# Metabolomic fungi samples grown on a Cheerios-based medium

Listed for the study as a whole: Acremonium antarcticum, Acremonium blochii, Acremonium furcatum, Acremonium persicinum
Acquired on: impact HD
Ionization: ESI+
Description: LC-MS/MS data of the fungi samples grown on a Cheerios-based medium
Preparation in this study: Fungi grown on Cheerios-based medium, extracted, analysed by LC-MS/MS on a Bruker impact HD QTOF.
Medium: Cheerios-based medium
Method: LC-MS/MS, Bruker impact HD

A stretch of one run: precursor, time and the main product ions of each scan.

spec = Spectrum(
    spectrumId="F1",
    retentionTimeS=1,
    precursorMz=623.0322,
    Mz=[623.0319,540.0061,558.0163,477.9888,475.9932,455.9886,393.9706,415.9746,413.9772,541.0110,331.9547,351.9595,457.9834,478.9858,289.9452,559.0184,329.9584],
    i=[100,82,28,28,15,13,12,12,10,9,8,7,5,4,4,4,4]
)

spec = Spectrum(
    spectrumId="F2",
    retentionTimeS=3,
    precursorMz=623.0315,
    Mz=[623.0314,540.0052,558.0154,477.9896,393.9704,475.9955,455.9876,415.9751,541.0098,413.9778,331.9549,351.9572,289.9453,457.9809,353.9580,478.9866,333.9506,291.9409,559.0182],
    i=[100,82,30,29,21,20,18,12,10,9,9,6,5,5,5,4,4,4,4]
)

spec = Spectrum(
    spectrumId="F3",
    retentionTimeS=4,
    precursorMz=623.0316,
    Mz=[623.0322,540.0054,477.9893,558.0158,475.9952,393.9718,415.9723,455.9900,413.9792,331.9548,541.0063,351.9600,457.9852,289.9435,329.9582,559.0170],
    i=[100,80,30,25,19,14,13,13,11,9,8,7,5,4,4,4]
)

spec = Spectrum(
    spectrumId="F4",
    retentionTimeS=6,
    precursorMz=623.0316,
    Mz=[623.0317,540.0057,558.0156,477.9892,475.9944,393.9706,455.9884,415.9729,413.9765,541.0092,331.9557,351.9600,289.9451,478.9854,291.9388,457.9837,353.9574,269.9372,559.0176],
    i=[100,71,24,24,15,15,12,11,10,9,8,7,5,5,5,5,4,3,3]
)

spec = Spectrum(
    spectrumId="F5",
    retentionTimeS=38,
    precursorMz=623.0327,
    Mz=[623.0308,540.0056,558.0167,477.9874,475.9927,393.9709,455.9861,413.9750,415.9719,541.0098,331.9531,351.9599,457.9843,289.9439,353.9541],
    i=[100,77,25,25,16,15,12,11,11,9,7,5,4,4,4]
)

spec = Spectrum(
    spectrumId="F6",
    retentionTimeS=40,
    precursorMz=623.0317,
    Mz=[623.0312,540.0068,477.9889,558.0162,393.9710,475.9939,541.0081,455.9884,413.9778,415.9734,351.9618,331.9550,457.9844,478.9861],
    i=[100,79,32,24,18,18,11,10,9,8,7,6,6,4]
)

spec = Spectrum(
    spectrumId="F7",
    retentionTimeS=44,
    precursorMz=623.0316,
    Mz=[623.0319,540.0056,477.9880,558.0160,475.9945,455.9870,393.9714,413.9767,415.9724,541.0106,331.9549,351.9604,289.9439,269.9370,274.9306],
    i=[100,75,30,24,17,14,14,12,11,9,7,7,7,5,4]
)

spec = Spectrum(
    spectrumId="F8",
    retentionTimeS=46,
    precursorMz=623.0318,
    Mz=[623.0317,540.0065,477.9900,558.0148,475.9939,393.9713,455.9858,541.0091,413.9771,415.9744,331.9540,351.9593,457.9844,269.9385,478.9879,391.9744],
    i=[100,88,36,28,19,16,15,13,13,12,10,6,5,5,4,4]
)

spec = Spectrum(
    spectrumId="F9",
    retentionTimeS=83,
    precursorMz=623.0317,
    Mz=[623.0309,540.0064,477.9899,558.0161,393.9713,475.9946,455.9869,413.9780,415.9727,541.0069,331.9541,351.9600,457.9840,478.9902,349.9631,373.9637,333.9491,289.9430],
    i=[100,87,36,28,20,19,16,14,13,11,10,10,7,5,5,4,4,4]
)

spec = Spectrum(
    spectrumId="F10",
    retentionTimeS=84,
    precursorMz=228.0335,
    Mz=[213.0099,158.0049,185.9983,228.0332,170.0029,214.0145,215.0089,168.9939,123.0803,142.0082,95.0879,157.0184],
    i=[100,33,18,15,10,9,6,5,4,4,4,4]
)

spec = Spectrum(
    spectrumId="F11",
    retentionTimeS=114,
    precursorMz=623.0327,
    Mz=[623.0323,540.0053,477.9887,558.0176,475.9933,393.9715,455.9874,415.9729,413.9767,541.0065,331.9536,351.9607,353.9566,289.9435,457.9842,559.0184,478.9843,329.9583],
    i=[100,78,33,26,18,17,16,12,10,9,8,7,6,5,5,4,4,4]
)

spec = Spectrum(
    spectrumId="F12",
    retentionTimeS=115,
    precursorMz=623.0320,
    Mz=[623.0310,540.0065,477.9892,558.0178,475.9953,455.9875,393.9724,413.9759,331.9562,415.9721,541.0056,353.9551,351.9610,457.9858,289.9448,290.9271,478.9891],
    i=[100,71,29,25,15,15,13,11,10,9,8,6,5,5,4,4,4]
)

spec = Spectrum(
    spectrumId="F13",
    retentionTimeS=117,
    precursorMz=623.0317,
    Mz=[623.0317,540.0063,477.9883,558.0167,475.9919,393.9712,455.9876,415.9748,331.9533,541.0089,413.9772,351.9605,457.9837,333.9500,373.9652,289.9420,478.9905,269.9386,559.0200],
    i=[100,76,30,24,16,16,13,11,10,9,9,7,5,4,4,4,4,4,4]
)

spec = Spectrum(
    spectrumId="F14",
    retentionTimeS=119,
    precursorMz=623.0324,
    Mz=[623.0320,540.0079,558.0157,477.9904,475.9941,393.9720,455.9893,541.0099,415.9752,413.9790,331.9556,289.9414,351.9604,457.9836,287.9470,395.9648,373.9641,353.9484],
    i=[100,83,26,25,20,14,14,13,12,11,8,6,5,5,4,4,4,4]
)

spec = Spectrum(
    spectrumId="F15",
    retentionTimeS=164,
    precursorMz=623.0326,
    Mz=[623.0333,540.0071,477.9893,558.0181,475.9922,393.9707,455.9888,299.1765,541.0095,415.9735,413.9767,331.9561,269.9367,351.9606,478.9931,287.9485,289.9450,559.0148,494.0049,125.9912,457.9877],
    i=[100,82,35,26,23,21,16,13,10,10,10,7,5,5,5,5,4,4,4,4,4]
)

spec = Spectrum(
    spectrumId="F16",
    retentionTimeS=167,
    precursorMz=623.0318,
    Mz=[623.0321,540.0072,477.9874,558.0164,393.9706,475.9942,455.9874,413.9780,415.9727,541.0078,331.9545,351.9583,299.1776,255.0743,307.1507,353.9572,289.9417,302.0690,333.9521,478.9882,395.9627],
    i=[100,75,26,25,18,16,15,13,12,10,7,6,5,5,4,4,4,4,4,4,4]
)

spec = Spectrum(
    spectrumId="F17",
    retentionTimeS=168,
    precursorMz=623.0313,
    Mz=[623.0326,540.0058,477.9907,558.0155,455.9886,393.9694,475.9928,541.0084,415.9707,413.9773,331.9554,351.9632,457.9859,337.1064,559.0203,285.0226],
    i=[100,83,29,21,15,15,14,12,11,10,7,6,5,4,4,4]
)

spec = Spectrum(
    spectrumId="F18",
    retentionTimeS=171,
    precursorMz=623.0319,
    Mz=[623.0329,540.0060,477.9893,558.0187,393.9735,475.9928,455.9872,541.0106,415.9735,413.9777,331.9550,289.9465,351.9610,329.9579,457.9810,291.9399],
    i=[100,73,29,22,15,14,13,11,10,7,7,6,6,4,3,3]
)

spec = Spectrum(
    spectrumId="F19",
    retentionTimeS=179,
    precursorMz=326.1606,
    Mz=[203.0946,188.0715,202.0872,160.0763,204.0971,234.1128,185.0840,189.0747,175.0998,170.0609,175.0639,161.0598],
    i=[100,32,24,16,15,10,5,5,5,5,4,4]
)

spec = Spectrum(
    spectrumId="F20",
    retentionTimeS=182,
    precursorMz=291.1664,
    Mz=[273.1607,162.0792,161.0717,245.1654,177.0552,145.0287,274.1640,149.0652,117.0334,148.0401,175.0875,246.1671],
    i=[100,32,31,30,26,20,17,7,6,6,6,5]
)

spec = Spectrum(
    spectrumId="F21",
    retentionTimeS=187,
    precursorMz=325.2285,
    Mz=[325.2284,165.0664,238.1477,259.9948,257.9959,264.1757,276.9955,307.2186,274.9994,166.0704,292.1940,119.0728,276.1743,236.1440,261.1520,224.1453,186.0919,265.1748,239.1512,195.1044,208.1116,237.1413,222.1277,132.0571,277.1751,207.1042,308.2203,196.1099],
    i=[100,26,8,5,4,4,4,4,4,3,3,2,2,2,2,2,2,2,2,2,2,2,1,1,1,1,1,1]
)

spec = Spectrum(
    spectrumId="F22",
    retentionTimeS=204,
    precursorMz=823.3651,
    Mz=[394.1770,310.1195,338.1143,356.1251,367.2388,395.1803,412.1875,311.1227,366.1821,749.2941,297.1239,368.2425,336.1358,357.1288,339.1173,413.1908,731.2831],
    i=[100,64,28,27,25,24,20,12,10,8,7,7,6,6,6,5,4]
)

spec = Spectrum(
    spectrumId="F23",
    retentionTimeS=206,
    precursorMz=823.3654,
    Mz=[310.1196,367.2386,394.1775,368.2424,371.1145,389.1260,311.1234,395.1807,336.1341,366.1825,338.1141,322.1196,390.1278,396.1883,372.1188,296.0229],
    i=[100,75,57,20,17,15,15,12,9,6,6,6,5,4,4,4]
)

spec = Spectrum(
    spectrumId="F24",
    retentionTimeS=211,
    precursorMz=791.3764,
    Mz=[340.1301,396.1931,341.1328,397.1960,357.1361,312.1340],
    i=[100,53,19,13,7,6]
)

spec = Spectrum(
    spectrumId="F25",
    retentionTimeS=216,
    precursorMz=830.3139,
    Mz=[403.1410,410.1721,404.1439,405.1889,411.1753,199.0509,239.0827],
    i=[100,39,25,16,9,5,5]
)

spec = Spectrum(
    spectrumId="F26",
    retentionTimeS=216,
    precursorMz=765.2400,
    Mz=[403.1408,385.0906,345.0978,301.1076,404.1425,405.1906,199.0876,450.1662,313.0707,221.0540,199.0499,386.0960,346.0997,410.1717,383.2339,302.1095,405.1508],
    i=[100,40,32,27,26,14,13,13,12,8,8,7,7,7,7,6,4]
)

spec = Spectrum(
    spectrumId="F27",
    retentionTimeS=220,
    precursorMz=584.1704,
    Mz=[153.0123,171.0227,105.0342,221.0826,382.1291,154.0146,172.0255,155.0082],
    i=[100,63,11,11,7,7,4,4]
)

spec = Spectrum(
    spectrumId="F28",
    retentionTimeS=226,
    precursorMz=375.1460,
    Mz=[130.0657,228.0780,226.1232,131.0690,212.1072,200.0825,229.0808,199.0815,238.1246],
    i=[100,59,10,9,9,8,7,5,5]
)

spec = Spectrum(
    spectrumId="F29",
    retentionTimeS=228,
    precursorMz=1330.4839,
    Mz=[426.1575,444.1682,199.0875,427.1606,228.0779,445.1712,200.0906,428.1639],
    i=[100,79,74,28,24,22,10,5]
)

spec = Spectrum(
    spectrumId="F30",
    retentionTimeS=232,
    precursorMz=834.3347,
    Mz=[199.0873,426.1573,228.0774,394.1772,200.0903,171.0919,427.1601],
    i=[100,33,26,13,11,7,7]
)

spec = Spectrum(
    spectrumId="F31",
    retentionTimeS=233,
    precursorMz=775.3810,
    Mz=[394.1770,395.1805,310.1194,338.1147,366.1816,350.1863,297.1237,213.1149,322.1926,214.1223,269.1293,396.1832,339.1172],
    i=[100,25,19,17,10,8,7,6,6,5,4,4,4]
)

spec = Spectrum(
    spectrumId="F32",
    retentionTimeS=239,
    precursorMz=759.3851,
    Mz=[354.2648,372.2752,355.2681,373.2792,343.1154,336.2538,104.0344,432.2986,319.2278,308.2615,292.2644,263.2372],
    i=[100,85,19,16,12,10,8,7,5,4,4,4]
)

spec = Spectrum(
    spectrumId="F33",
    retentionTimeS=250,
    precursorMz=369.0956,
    Mz=[367.2394,238.1478,307.2176,276.1764,261.1529,292.1942,264.1758,207.1050,208.1126,369.0958,206.0970,239.1518,237.1422,277.1783,308.2206,194.0971],
    i=[100,16,16,14,10,9,8,7,7,6,6,6,5,5,5,4]
)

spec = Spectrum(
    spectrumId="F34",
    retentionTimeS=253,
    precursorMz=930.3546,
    Mz=[209.0456,584.2502,585.2538,165.0556,210.0488,301.1087,345.0992,586.2564],
    i=[100,88,32,12,11,10,8,7]
)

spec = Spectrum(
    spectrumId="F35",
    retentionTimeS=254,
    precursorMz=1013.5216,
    Mz=[584.2499,396.2762,585.2528,336.2546,378.2649,146.0457,319.2285,412.2711,301.2177,394.2613,350.2698,397.2788,586.2550,566.2386,332.2602,290.2489,379.2689,334.2385],
    i=[100,37,30,18,18,16,13,10,8,6,6,6,6,5,5,5,4,4]
)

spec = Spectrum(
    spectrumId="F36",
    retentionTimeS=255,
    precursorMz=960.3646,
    Mz=[584.2496,331.0824,299.0560,585.2529,287.0923,332.0858,300.0599,586.2559,288.0960,272.0689],
    i=[100,57,47,33,33,11,8,7,6,5]
)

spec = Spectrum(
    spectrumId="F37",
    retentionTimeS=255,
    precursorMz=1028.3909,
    Mz=[584.2492,445.1514,239.0820,241.0615,585.2529,189.0665,446.1548,586.2565,427.1409,240.0855,242.0650,211.0871],
    i=[100,53,44,40,33,27,14,7,7,6,4,4]
)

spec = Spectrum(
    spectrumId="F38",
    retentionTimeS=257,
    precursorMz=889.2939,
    Mz=[241.0618,239.0822,445.1510,189.0663,240.0849,446.1539,211.0884,242.0661,427.1417,190.0702,199.0865,441.1702,428.1472],
    i=[100,92,71,61,18,16,14,13,10,8,7,6,4]
)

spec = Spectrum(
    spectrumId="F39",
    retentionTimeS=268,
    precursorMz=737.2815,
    Mz=[389.1934,390.1914,186.0913,391.1910,143.0853,373.2198,204.1027],
    i=[100,55,18,10,5,5,4]
)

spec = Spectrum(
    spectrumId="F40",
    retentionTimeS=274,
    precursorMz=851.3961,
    Mz=[437.1932,438.2002,510.2491,119.0867,511.2498,415.2094,135.0825,439.1980],
    i=[100,26,22,13,7,6,6,5]
)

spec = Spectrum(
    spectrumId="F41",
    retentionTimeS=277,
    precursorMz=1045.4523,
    Mz=[392.1226,435.1413,534.2225,393.1249,191.0436,374.1119,498.1998,535.2275,436.1450,356.1034,516.2117,277.0596,352.1292],
    i=[100,24,22,22,11,10,9,6,6,5,5,4,4]
)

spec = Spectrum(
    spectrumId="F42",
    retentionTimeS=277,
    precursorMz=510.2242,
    Mz=[255.0776,227.0825,352.1303,199.0874,240.1029,200.0720,213.0688,310.1195,215.0827,267.1133,295.1087,201.0762,259.0719,191.0579,198.0911,313.1183,285.1231,242.1177,210.0910,256.0809,229.0624,228.0937,338.1150,241.0626,353.1325,70.0664,172.0760,184.0746],
    i=[100,87,73,57,40,35,30,30,20,20,19,18,17,17,16,15,13,13,12,12,12,12,11,10,10,9,9,9]
)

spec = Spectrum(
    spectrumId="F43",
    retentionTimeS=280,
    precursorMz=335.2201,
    Mz=[241.1343,335.2181,319.1853,212.1007,123.0803,81.0702,224.1073,239.1199,267.1128,211.0881,242.1373,226.1088,79.0564,225.1030,216.0642,210.0914,236.1118,251.1168],
    i=[100,21,16,11,9,9,8,8,8,8,7,7,7,6,5,5,4,4]
)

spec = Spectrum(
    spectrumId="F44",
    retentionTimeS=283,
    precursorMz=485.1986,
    Mz=[165.0551,243.1027,244.1045,215.1078,166.0586,131.0490,183.0808],
    i=[100,76,12,9,7,7,5]
)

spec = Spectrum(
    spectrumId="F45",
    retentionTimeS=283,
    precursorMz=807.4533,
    Mz=[348.1711,747.4296,376.1657,297.1241,165.0560,349.1740,251.1203,748.4396,807.4621,371.1176,468.2419,301.1340,435.2062,279.1154,650.1926,394.1780,377.1721,374.1464,199.0905,756.2242,269.1316,298.1281,460.2591,400.1402,123.0802,209.0777,651.1891,729.4237],
    i=[100,47,43,30,26,25,25,20,20,19,17,15,15,14,14,12,11,11,10,9,8,8,8,7,7,7,7,6]
)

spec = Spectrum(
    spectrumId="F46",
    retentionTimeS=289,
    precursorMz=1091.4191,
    Mz=[546.2140,319.1454,146.0971,547.2204,228.0773,301.1358,199.0864,373.1288,524.2639,174.0908,320.1519,200.0722,374.1353,147.0995,427.1609,548.2177,346.3334,525.2626,631.3270,123.0418,630.3638,248.1092,426.1578,215.1441,546.3118,481.2191,632.3543,171.0930],
    i=[100,97,56,43,32,29,25,19,14,13,12,10,10,9,9,8,7,7,7,7,6,6,5,5,5,5,5,5]
)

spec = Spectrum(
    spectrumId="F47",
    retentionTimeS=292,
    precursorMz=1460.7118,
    Mz=[466.2097,502.2345,462.2427,484.2238,467.2106,503.2335,463.2446,478.2348,485.2213,444.2239,438.2258,504.2392,468.2151,446.2542,479.2243,394.1791,115.0762,481.2184,464.2500,423.1996,80.0599,147.0172,165.0916,439.2127,172.0802],
    i=[100,49,47,30,30,20,19,14,13,12,8,7,7,6,5,5,5,5,5,5,4,4,4,4,4]
)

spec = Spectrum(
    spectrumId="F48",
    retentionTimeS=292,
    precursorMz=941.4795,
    Mz=[462.2380,481.2181,463.2432,281.1768,394.1741,482.2206,123.0805,406.1789,181.0838,461.2312,113.0623,239.0888,282.1796,115.0745,343.1720,483.2220,425.2682,391.2448,338.1173,281.1343,380.1943,97.0620,195.0979,197.0778,351.1963,441.2131,131.0705,237.1094],
    i=[100,47,37,31,26,22,20,19,18,16,14,14,13,13,13,12,12,11,11,11,11,11,11,11,11,10,10,10]
)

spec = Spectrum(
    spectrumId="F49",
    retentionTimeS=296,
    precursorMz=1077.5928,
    Mz=[509.2909,510.2941,511.3022,491.2809,463.2848,403.2637,449.2691,431.2585,139.0755,492.2840,439.2120],
    i=[100,33,15,14,8,6,6,5,5,4,4]
)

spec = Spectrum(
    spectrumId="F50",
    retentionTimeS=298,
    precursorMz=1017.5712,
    Mz=[452.2441,511.3065,453.2477,512.3096],
    i=[100,22,11,5]
)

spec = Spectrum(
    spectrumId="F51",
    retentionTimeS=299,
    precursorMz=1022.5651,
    Mz=[452.2442,453.2480,511.3061,512.3087,454.2495],
    i=[100,28,23,7,4]
)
